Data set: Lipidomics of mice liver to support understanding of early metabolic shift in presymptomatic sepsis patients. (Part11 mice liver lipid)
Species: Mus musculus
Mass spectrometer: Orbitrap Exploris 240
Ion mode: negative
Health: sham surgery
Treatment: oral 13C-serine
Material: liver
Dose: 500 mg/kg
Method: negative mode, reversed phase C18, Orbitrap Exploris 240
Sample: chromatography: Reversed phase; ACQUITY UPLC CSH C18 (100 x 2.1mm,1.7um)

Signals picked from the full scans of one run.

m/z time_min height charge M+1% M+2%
239.949 12.95 1.5e5 - - -
225.897 12.95 1.2e5 - - -
600.512 12.95 1.1e5 - - -
1100.089 13.02 4.4e5 1 76 98
1110.118 13.02 1.5e5 1 75 75
1057.090 13.03 9.8e4 - - -
1143.142 13.04 2.9e5 1 42 28
1024.178 13.04 2.2e5 - - -
1127.171 13.04 1.1e5 1 98 72
1063.137 13.05 4.3e5 - - -
1088.155 13.05 1.7e5 1 99 94
1037.196 13.05 1.1e5 - - -
1141.150 13.06 5.8e5 - - -
1065.137 13.06 2.2e5 1 52 -
1038.197 13.06 1.1e5 1 78 -
608.331 13.06 1.1e5 - - -
728.559 13.07 1.7e5 1 48 -
806.105 13.07 1.6e5 1 75 -
494.106 13.07 1.2e5 - - -
504.134 13.07 1.1e5 - - -
565.281 13.07 9.9e4 - - -
356.923 13.07 9.6e4 - - -
465.247 13.07 9.5e4 - - -
752.341 13.09 6.7e5 1 38 91
762.369 13.09 3.7e5 1 52 -
896.153 13.09 2.4e5 1 46 -
756.337 13.09 2.2e5 1 35 -
775.347 13.09 1.7e5 1 41 61
297.153 13.09 1.6e5 - - -
259.934 13.09 1.3e5 - - -
1180.197 13.09 1.2e5 - - -
803.456 13.10 1.5e5 1 62 -
748.502 13.10 1.4e5 - - -
492.362 13.10 1.2e5 - - -
277.184 13.10 9.8e4 - - -
938.109 13.10 8.9e4 - - -
1100.193 13.10 8.8e4 - - -
749.499 13.11 5.4e5 1 57 -
680.515 13.11 3.8e5 - - -
372.901 13.11 2.9e5 - - -
671.483 13.11 2.1e5 1 45 -
797.481 13.11 1.9e5 1 46 -
492.109 13.11 1.3e5 - - -
725.478 13.11 1.3e5 - - -
212.911 13.11 1.0e5 - - -
316.887 13.11 9.7e4 - - -
566.835 13.11 9.1e4 - - -
325.184 13.12 3.7e5 1 27 -
1237.145 13.12 2.9e5 - - -
764.368 13.12 2.4e5 1 51 -
1235.142 13.12 2.3e5 - - -
1120.207 13.12 2.1e5 - - -
339.200 13.12 2.0e5 1 32 -
698.502 13.12 1.7e5 - - -
1146.094 13.12 1.6e5 1 93 -
321.904 13.12 1.3e5 - - -
1221.186 13.12 1.2e5 1 106 94
627.475 13.12 1.1e5 - - -
1299.974 13.12 1.1e5 1 114 -
691.424 13.12 1.0e5 - - -
316.948 13.12 9.2e4 - - -
311.169 13.13 3.6e5 - - -
683.172 13.13 3.1e5 1 66 -
1229.205 13.13 1.9e5 - - -
607.328 13.13 1.6e5 - - -
1085.219 13.13 1.5e5 1 105 -
384.875 13.13 9.2e4 - - -
1088.219 13.13 9.2e4 - - -
1232.203 13.14 1.6e5 - - -
514.893 13.14 1.4e5 - - -
1289.171 13.14 1.4e5 - - -
1238.144 13.16 3.7e5 - - -
1189.159 13.17 6.5e5 - - -
203.074 13.17 5.3e5 - - -
1179.128 13.17 5.2e5 - - -
981.117 13.17 2.7e5 - - -
377.272 13.17 2.6e5 - - -
1240.138 13.17 2.5e5 - - -
1219.216 13.18 4.8e5 1 113 -
227.494 13.18 4.5e5 - - -
800.625 13.18 3.3e5 - - -
576.863 13.18 3.3e5 - - -
1154.191 13.18 3.2e5 - - -
1212.262 13.18 2.4e5 - - -
638.834 13.18 2.3e5 - - -
288.936 13.19 4.3e5 - - -
812.541 13.19 4.2e5 - - -
1114.248 13.19 3.8e5 - - -
1112.247 13.19 3.3e5 1 88 -
570.846 13.19 2.2e5 - - -
343.994 13.19 2.2e5 - - -
1198.185 13.21 5.6e5 1 119 -
440.889 13.21 5.1e5 - - -
1119.198 13.21 5.0e5 - - -
921.150 13.21 4.5e5 1 56 62
858.622 13.21 4.2e5 - - -
953.123 13.21 4.1e5 1 92 77
1183.125 13.21 3.7e5 - - -
935.111 13.22 5.2e5 1 56 56
653.491 13.22 4.8e5 - - -
991.203 13.22 2.1e5 - - -
1185.733 13.23 4.6e5 1 60 -
508.876 13.23 3.9e5 - - -
339.199 13.23 2.1e5 - - -
808.102 13.23 2.1e5 - - -
421.226 13.23 1.3e5 - - -
779.489 13.24 4.7e5 1 61 -
1223.182 13.24 2.4e5 - - -
993.203 13.25 1.8e5 - - -
992.205 13.25 1.8e5 - - -
297.153 13.25 1.5e5 - - -
780.353 13.25 1.3e5 - - -
256.955 13.26 4.4e5 - - -
346.018 13.26 2.0e5 - - -
494.244 13.26 1.6e5 - - -
1201.119 13.26 1.2e5 - - -
430.860 13.26 1.2e5 - - -
778.357 13.26 9.0e4 - - -
843.660 13.27 4.8e5 1 64 -
299.002 13.27 3.6e5 - - -
271.007 13.27 1.2e5 - - -
911.647 13.27 1.1e5 - - -
1184.125 13.27 9.5e4 - - -
924.527 13.27 9.1e4 - - -
996.077 13.27 8.8e4 - - -
1161.218 13.28 5.3e5 1 109 102
1290.171 13.28 3.8e5 1 103 -
820.585 13.28 2.3e5 1 34 -
1211.155 13.28 1.8e5 1 116 -
1224.181 13.28 1.4e5 - - -
1039.209 13.28 1.4e5 - - -
1213.154 13.29 3.0e5 1 67 -
862.557 13.29 2.8e5 1 48 -
1293.159 13.29 2.8e5 - - -
1043.191 13.29 9.9e4 - - -
1058.225 13.29 8.9e4 - - -
817.643 13.30 5.5e5 1 39 15
1031.193 13.30 5.4e5 1 58 41
949.163 13.30 2.3e5 1 96 90
1084.185 13.30 1.9e5 - - -
852.656 13.30 1.8e5 - - -
885.631 13.30 1.8e5 - - -
221.842 13.30 1.1e5 - - -
1077.186 13.30 9.5e4 1 67 -
252.997 13.31 1.2e5 - - -
367.906 13.31 9.1e4 - - -
219.845 13.33 1.5e5 - - -
212.911 13.33 8.8e4 - - -
688.587 13.34 1.8e5 - - -
395.908 13.34 9.2e4 - - -
607.328 13.35 3.0e5 - - -
565.281 13.35 1.4e5 - - -
1099.194 13.35 9.2e4 1 107 -
678.558 13.35 9.1e4 - - -
1292.165 13.36 3.4e5 - - -
1180.202 13.37 4.3e5 1 66 -
609.557 13.37 3.0e5 1 39 -
1236.157 13.37 2.5e5 - - -
1238.162 13.37 2.2e5 - - -
235.926 13.37 2.1e5 - - -
599.528 13.37 1.5e5 - - -
327.921 13.37 1.2e5 - - -
207.837 13.37 9.8e4 - - -
770.570 13.38 3.9e5 - - -
1174.197 13.38 2.7e5 - - -
1161.217 13.38 2.4e5 - - -
321.904 13.38 1.7e5 - - -
1179.184 13.39 6.4e5 - - -
935.112 13.39 6.3e5 1 85 78
778.575 13.39 3.8e5 1 59 -
971.190 13.39 2.7e5 - - -
660.825 13.39 1.2e5 - - -
846.623 13.39 1.2e5 - - -
1159.169 13.39 1.1e5 - - -
452.922 13.39 9.6e4 - - -
1120.207 13.40 6.0e5 1 39 16
1162.054 13.40 3.7e5 1 93 38
1234.183 13.40 3.6e5 - - -
1160.053 13.40 2.8e5 1 93 -
368.889 13.40 2.7e5 - - -
1098.162 13.40 2.5e5 1 94 80
1239.168 13.40 1.9e5 1 106 -
1294.154 13.40 1.9e5 - - -
956.120 13.40 1.8e5 - - -
608.331 13.40 1.3e5 - - -
953.123 13.41 3.2e5 1 80 -
1235.163 13.41 2.4e5 - - -
1237.154 13.41 1.9e5 - - -
634.822 13.41 1.0e5 - - -
744.139 13.42 2.2e5 1 68 -
1221.184 13.42 1.2e5 - - -
1019.222 13.43 5.5e5 - - -
1021.221 13.43 4.3e5 - - -
341.049 13.43 2.6e5 - - -
362.941 13.43 9.3e4 - - -
996.260 13.45 2.2e5 - - -
995.259 13.45 2.0e5 - - -
300.902 13.46 1.9e5 - - -
1133.141 13.48 1.6e5 - - -
1033.184 13.49 6.5e5 1 73 82
